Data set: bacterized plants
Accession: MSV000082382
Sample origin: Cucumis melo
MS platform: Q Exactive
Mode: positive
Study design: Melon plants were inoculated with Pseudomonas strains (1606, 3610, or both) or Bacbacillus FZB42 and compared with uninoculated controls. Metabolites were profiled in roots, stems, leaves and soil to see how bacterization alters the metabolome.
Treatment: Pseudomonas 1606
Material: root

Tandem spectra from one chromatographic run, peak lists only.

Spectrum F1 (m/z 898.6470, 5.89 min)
m/z: 75.0445, 81.0339, 83.0495, 95.0492, 97.0286, 101.0594, 111.0442, 113.0598, 127.0754, 141.0547, 155.0706, 173.0809, 187.0966, 205.1081, 219.1241
Relative: 5, 3, 2, 6, 8, 4, 100, 2, 6, 19, 17, 11, 81, 3, 3

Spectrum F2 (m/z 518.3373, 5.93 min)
m/z: 249.0675, 263.0482, 305.1302, 319.1095, 361.1934, 375.1730, 417.2558, 431.2346, 473.3186, 487.2969
Relative: 22, 11, 44, 24, 100, 48, 41, 22, 33, 15

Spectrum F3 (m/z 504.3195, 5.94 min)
m/z: 263.0472, 305.1304, 319.1097, 361.1939, 375.1725, 417.2553, 431.1785, 431.2352, 473.3186, 487.2982
Relative: 27, 13, 49, 30, 100, 12, 3, 51, 11, 28

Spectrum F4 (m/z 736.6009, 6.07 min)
m/z: 86.0967, 132.1019, 199.1806, 227.1763, 245.1862, 447.3956, 475.3917, 493.4014, 588.4736, 606.4836
Relative: 100, 3, 12, 9, 39, 16, 20, 5, 2, 7

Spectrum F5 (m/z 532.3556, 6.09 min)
m/z: 129.0800, 161.9984, 171.9190, 177.8056, 263.0469, 319.1098, 368.3144, 375.1727, 431.2343, 487.2958, 532.3555
Relative: 2, 2, 3, 2, 21, 36, 3, 100, 41, 25, 24

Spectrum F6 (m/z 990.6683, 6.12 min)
m/z: 83.0494, 107.0492, 149.0600, 163.1119, 205.1224, 219.1747, 323.1488, 471.2019, 527.2648, 563.2281, 583.3257, 619.2671, 637.2648, 639.3876, 675.3526, 693.3285, 695.4524, 731.4184
Relative: 9, 23, 11, 29, 10, 75, 6, 100, 34, 18, 27, 6, 25, 4, 4, 4, 5, 4

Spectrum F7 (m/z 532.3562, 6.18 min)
m/z: 142.8295, 263.0468, 319.1094, 375.1728, 375.2128, 419.6588, 431.2355, 487.2977, 532.3563
Relative: 2, 21, 46, 100, 4, 2, 51, 31, 34

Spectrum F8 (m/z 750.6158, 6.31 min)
m/z: 86.0967, 87.1023, 96.0686, 132.1019, 185.1649, 199.1802, 213.1596, 222.2216, 231.1705, 475.4279, 503.4234, 521.4337, 550.2477, 620.5031
Relative: 100, 2, 3, 5, 5, 3, 4, 3, 43, 18, 23, 4, 3, 5

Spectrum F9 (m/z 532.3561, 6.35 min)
m/z: 173.1578, 222.7647, 263.0480, 319.1099, 375.1726, 431.2353, 450.0061, 487.2990, 501.6995, 532.3557
Relative: 6, 5, 17, 30, 100, 52, 4, 34, 5, 30

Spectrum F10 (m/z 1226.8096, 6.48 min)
m/z: 153.0558, 163.1117, 181.0505, 191.1070, 209.1176, 219.1019, 219.1744, 237.1125, 293.1746
Relative: 3, 6, 11, 7, 40, 3, 27, 100, 37

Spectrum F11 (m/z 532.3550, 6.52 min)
m/z: 105.0005, 113.0830, 263.0474, 319.1086, 345.3707, 375.1723, 431.2331, 487.2964, 532.3565
Relative: 10, 5, 26, 44, 6, 100, 53, 26, 30

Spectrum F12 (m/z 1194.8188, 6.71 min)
m/z: 83.0493, 94.0034, 107.0494, 140.0479, 149.0596, 163.1122, 203.1069, 203.1426, 205.1226, 219.1747, 246.8891, 259.1696, 260.1729, 261.1787, 293.1573, 306.8546, 308.8403, 410.7513, 415.1755, 472.1932, 563.2281, 619.2935, 675.3545, 729.2913, 731.4133, 1144.5500
Relative: 5, 2, 20, 3, 4, 27, 14, 3, 15, 100, 4, 83, 40, 6, 3, 3, 3, 3, 5, 4, 52, 28, 25, 19, 16, 4

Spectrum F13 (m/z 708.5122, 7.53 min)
m/z: 327.0782, 383.1413, 393.1929, 439.2031, 469.4375, 495.2660, 551.3282, 607.3918, 663.4540
Relative: 13, 22, 2, 48, 2, 100, 53, 68, 49

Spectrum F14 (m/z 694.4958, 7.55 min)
m/z: 327.0776, 383.1407, 439.1434, 439.2034, 495.2660, 504.5858, 551.3289, 607.3910, 663.4543
Relative: 16, 31, 3, 67, 100, 2, 47, 48, 40

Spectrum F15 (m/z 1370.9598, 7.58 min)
m/z: 327.0782, 383.1408, 384.1459, 439.2038, 440.2067, 495.2659, 496.2698, 551.3288, 552.3336, 607.3912, 608.3958, 663.4550, 664.4575, 708.5104, 709.5127, 1229.6366, 1348.0386
Relative: 9, 27, 4, 53, 28, 100, 60, 39, 28, 38, 29, 53, 56, 4, 6, 2, 2

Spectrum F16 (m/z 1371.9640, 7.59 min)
m/z: 327.0805, 383.1411, 384.1440, 439.2036, 440.2072, 495.2663, 496.2698, 551.3284, 552.2504, 552.3316, 607.3916, 608.3950, 663.4544, 664.4571, 708.5106, 709.5142
Relative: 5, 20, 9, 45, 21, 100, 50, 51, 3, 34, 47, 33, 63, 55, 2, 3

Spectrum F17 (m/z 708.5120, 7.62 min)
m/z: 327.0781, 383.1410, 439.2036, 495.2662, 551.3288, 607.3915, 663.4547
Relative: 17, 36, 60, 100, 48, 47, 35
